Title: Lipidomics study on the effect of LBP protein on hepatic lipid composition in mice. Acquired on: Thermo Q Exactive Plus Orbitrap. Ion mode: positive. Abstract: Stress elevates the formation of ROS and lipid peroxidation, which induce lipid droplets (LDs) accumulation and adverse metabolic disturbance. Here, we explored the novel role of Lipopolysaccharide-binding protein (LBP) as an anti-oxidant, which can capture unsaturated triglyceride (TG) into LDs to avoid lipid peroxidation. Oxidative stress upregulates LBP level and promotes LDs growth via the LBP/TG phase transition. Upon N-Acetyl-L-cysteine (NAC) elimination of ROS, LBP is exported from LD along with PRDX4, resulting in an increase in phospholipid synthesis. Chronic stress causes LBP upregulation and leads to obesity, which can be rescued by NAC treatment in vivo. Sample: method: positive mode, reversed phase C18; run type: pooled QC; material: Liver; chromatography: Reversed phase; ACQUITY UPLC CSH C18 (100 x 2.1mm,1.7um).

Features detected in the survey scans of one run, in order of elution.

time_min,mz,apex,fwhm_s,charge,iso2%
8.37,764.5492,9.0e6,6,1,-
8.37,575.5059,8.0e6,6,1,9
8.37,601.5221,8.0e6,6,1,10
8.37,810.5788,5.3e6,6,-,-
8.37,861.5522,3.7e6,6,1,-
8.37,747.5209,2.7e6,6,1,-
8.37,883.5352,2.6e6,6,1,-
8.37,906.6059,6.3e5,13,-,-
8.37,684.2068,4.9e5,22,-,-
8.40,718.5422,5.9e6,8,1,9
8.40,1562.1192,2.4e6,6,1,-
8.40,742.5413,5.5e5,8,-,-
8.40,790.5721,4.7e5,8,-,-
8.40,817.0564,3.6e5,14,-,-
8.42,856.5881,6.6e6,8,1,-
8.42,820.5288,4.3e6,9,1,44
8.42,1586.1187,3.3e6,5,1,-
8.42,1538.1211,3.2e6,6,1,53
8.42,805.0570,2.5e6,7,-,-
8.42,1195.8412,1.5e6,5,2,-
8.42,793.5605,1.4e6,5,2,-
8.42,826.6041,1.1e6,10,1,-
8.42,782.1794,1.0e6,8,-,-
8.42,1576.1242,8.8e5,5,-,-
8.42,792.0486,8.1e5,7,-,-
8.42,835.5403,7.4e5,5,-,-
8.42,1572.0967,6.6e5,4,-,-
8.42,866.5254,6.3e5,7,-,-
8.42,410.7633,6.0e5,7,-,-
8.42,841.6221,5.5e5,10,-,-
8.42,782.9868,4.7e5,8,-,-
8.42,882.4976,3.9e5,5,-,-
8.44,750.5104,7.4e6,6,1,15
8.44,872.5425,2.2e6,10,-,-
8.44,1550.1198,1.6e6,5,1,-
8.44,584.5640,7.5e5,7,-,-
8.44,1533.0786,7.4e5,6,-,-
8.44,772.4936,6.2e5,5,-,-
8.44,844.5882,5.7e5,16,1,-
8.44,1182.8324,5.4e5,5,-,-
